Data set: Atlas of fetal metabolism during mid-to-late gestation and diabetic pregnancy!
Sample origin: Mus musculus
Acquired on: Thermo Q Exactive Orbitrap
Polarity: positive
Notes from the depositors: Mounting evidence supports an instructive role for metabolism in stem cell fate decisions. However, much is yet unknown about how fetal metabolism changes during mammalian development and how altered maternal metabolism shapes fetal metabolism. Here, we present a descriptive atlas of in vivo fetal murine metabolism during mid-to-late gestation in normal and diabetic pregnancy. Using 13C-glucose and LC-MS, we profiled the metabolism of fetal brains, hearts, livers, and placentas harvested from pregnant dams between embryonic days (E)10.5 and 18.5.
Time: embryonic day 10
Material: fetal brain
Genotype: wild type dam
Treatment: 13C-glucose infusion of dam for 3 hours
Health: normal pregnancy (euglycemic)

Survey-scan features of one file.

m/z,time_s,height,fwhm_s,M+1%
304.936,945,5.1e3,45,-
111.080,945,4.5e3,86,-
193.094,948,4.2e4,264,-
251.054,948,5.5e3,76,-
353.925,948,4.6e3,38,-
153.050,948,4.4e3,49,-
216.159,951,6.3e3,144,-
118.097,951,5.9e3,28,-
445.163,951,5.0e3,52,-
244.902,951,5.0e3,35,-
139.075,951,4.7e3,93,-
212.013,955,4.2e4,66,-
154.086,955,5.2e3,17,-
212.058,958,3.6e4,17,-
186.185,958,5.0e3,90,-
118.052,958,4.7e3,17,-
314.048,965,4.7e3,35,-
279.092,965,4.6e3,38,-
213.147,965,4.3e3,21,-
197.008,968,1.3e4,254,-
226.179,968,5.8e3,86,-
286.200,968,4.4e3,28,-
212.175,972,3.3e4,17,-
173.136,972,9.1e3,331,-
450.009,972,6.9e3,142,-
216.195,972,6.1e3,114,-
212.057,975,3.3e4,45,-
212.074,975,2.4e4,24,-
212.120,975,1.4e4,17,-
233.967,975,1.1e4,170,-
252.048,975,5.4e3,184,-
223.979,975,5.2e3,79,-
141.050,979,4.9e4,294,-
274.056,979,2.4e4,277,-
212.117,979,1.9e4,27,23
282.972,979,6.6e3,169,-
198.016,979,5.5e3,38,-
355.944,979,5.4e3,163,-
221.023,979,4.9e3,58,-
300.194,979,4.8e3,58,-
403.936,982,8.4e3,191,-
432.885,982,7.7e3,240,-
421.320,982,4.8e3,45,-
290.033,985,1.3e4,260,-
312.999,985,7.1e3,236,-
257.966,989,5.9e3,142,-
314.178,989,4.2e3,51,-
346.980,993,1.7e4,170,-
251.977,993,1.7e4,208,-
378.899,993,9.4e3,201,-
253.966,993,7.4e3,199,-
187.132,993,6.5e3,130,-
376.890,993,5.0e3,100,-
258.119,996,2.6e4,51,-
274.993,996,2.3e4,201,-
351.936,996,2.0e4,187,-
375.936,996,1.4e4,184,-
247.982,996,1.3e4,173,-
274.943,996,1.2e4,183,-
190.143,996,8.2e3,236,-
370.981,996,8.0e3,174,-
325.959,996,7.4e3,145,-
545.997,996,5.4e3,69,-
255.231,996,5.1e3,14,-
193.143,996,5.0e3,31,-
212.130,1000,4.4e4,65,-
230.174,1000,4.7e3,31,-
122.006,1003,4.8e4,287,13
260.997,1003,7.5e3,180,-
313.932,1003,4.5e3,38,-
212.126,1006,3.8e4,31,-
297.959,1006,2.8e4,205,-
250.993,1006,2.3e4,184,-
221.016,1006,1.4e4,270,-
157.028,1006,9.9e3,281,-
180.002,1006,7.3e3,135,-
199.989,1006,6.9e3,247,-
144.043,1006,6.7e3,123,-
200.201,1006,5.6e3,226,-
143.070,1006,5.5e3,233,-
137.980,1006,5.3e3,48,-
88.058,1006,5.0e3,62,-
171.120,1006,4.6e3,82,-
197.016,1010,6.7e4,198,-
273.959,1010,3.8e4,194,-
212.175,1010,3.4e4,35,-
198.000,1010,3.4e4,212,-
212.010,1010,2.2e4,17,-
212.136,1010,2.2e4,31,-
173.016,1010,1.6e4,148,-
291.067,1010,1.4e4,260,-
245.019,1010,9.3e3,155,-
277.956,1010,9.0e3,180,-
203.993,1010,7.6e3,184,-
256.982,1010,7.3e3,184,-
155.990,1010,6.2e3,59,-
206.138,1010,5.9e3,86,-
281.969,1010,5.2e3,41,-
110.060,1010,5.0e3,100,-
135.080,1010,4.9e3,21,-
205.004,1010,4.4e3,31,-
212.072,1013,1.9e4,21,-
174.000,1013,1.6e4,183,-
437.923,1013,6.3e3,72,-
187.107,1013,5.7e3,79,-
267.975,1013,4.9e3,41,-
374.902,1017,1.7e4,176,-
275.977,1017,6.2e3,156,-
136.946,1017,6.0e3,86,-
122.096,1017,5.7e3,123,-
294.055,1017,5.6e3,51,-
219.970,1017,4.2e3,24,-
96.957,1020,1.1e4,277,-
156.002,1020,8.7e3,137,-
373.944,1020,7.6e3,128,-
216.047,1020,6.7e3,124,-
153.050,1020,4.6e3,24,-
175.989,1024,6.0e3,100,-
166.049,1024,4.6e3,34,-
174.013,1027,5.2e3,34,-
342.168,1027,5.1e3,86,-
205.118,1027,4.5e3,34,-
168.043,1030,8.1e3,250,-
142.051,1030,6.8e3,243,-
331.001,1030,5.1e3,31,-
119.039,1034,8.3e4,200,-
212.013,1034,3.8e4,38,-
212.179,1034,2.1e4,54,-
239.963,1034,9.6e3,260,-
337.940,1034,7.2e3,166,-
118.082,1034,4.3e3,24,-
143.039,1037,1.3e5,239,-
137.983,1037,3.4e4,284,-
199.995,1037,2.1e4,152,-
418.891,1037,1.4e4,166,-
178.968,1037,1.3e4,107,-
196.966,1037,9.8e3,180,-
300.922,1037,9.1e3,197,-
269.003,1037,8.1e3,173,-
140.997,1037,7.2e3,103,-
259.962,1037,7.1e3,212,-
162.070,1037,7.0e3,169,-
201.123,1037,6.6e3,44,-
124.004,1037,6.3e3,247,-
219.982,1041,3.6e4,204,-
195.982,1041,2.6e4,169,-
215.973,1041,1.2e4,131,-
340.027,1041,7.6e3,233,-
222.946,1041,6.7e3,137,-
251.200,1041,5.7e3,20,-
108.081,1041,5.7e3,225,-
314.048,1041,5.4e3,58,-
232.117,1041,5.3e3,96,-
174.148,1041,5.3e3,47,-
255.231,1041,4.3e3,38,-
359.921,1044,9.7e3,152,-
166.097,1044,6.0e3,52,-
219.988,1044,5.9e3,198,-
95.040,1044,5.0e3,24,-
120.023,1048,1.2e4,200,-
102.013,1048,7.1e3,180,-
212.053,1051,2.2e4,14,-
222.920,1051,1.5e4,270,-
212.139,1051,1.1e4,27,-
356.004,1051,7.7e3,226,-
261.945,1051,7.1e3,198,-
306.927,1051,7.0e3,68,-
202.917,1051,6.4e3,58,-
112.051,1051,6.1e3,51,-
220.919,1051,5.2e3,20,-
224.940,1051,5.2e3,37,-
447.345,1051,5.0e3,110,-
244.933,1051,4.7e3,34,-
111.080,1051,4.5e3,24,-
135.080,1051,4.3e3,27,-
138.055,1051,4.2e3,30,-
162.929,1054,3.3e4,141,-
203.955,1054,2.8e4,211,-
296.925,1054,2.7e4,120,-
262.937,1054,1.0e4,47,-
126.052,1054,1.0e4,85,-
202.068,1054,9.9e3,243,-
422.863,1054,9.4e3,79,-
378.872,1054,6.4e3,34,-
384.904,1054,6.2e3,75,-
159.101,1054,5.5e3,61,-
128.082,1054,4.8e3,23,-
335.156,1054,4.8e3,120,-
120.972,1058,5.9e4,218,13
340.914,1058,1.7e4,144,-
212.122,1058,1.0e4,37,-
121.019,1058,1.0e4,148,-
260.911,1058,9.5e3,68,-
244.901,1058,9.4e3,37,-
215.076,1058,7.7e3,260,-
162.045,1058,6.4e3,113,-
200.950,1058,6.1e3,34,-
278.927,1058,5.9e3,27,-
192.159,1058,5.3e3,27,-
369.251,1058,5.1e3,14,-
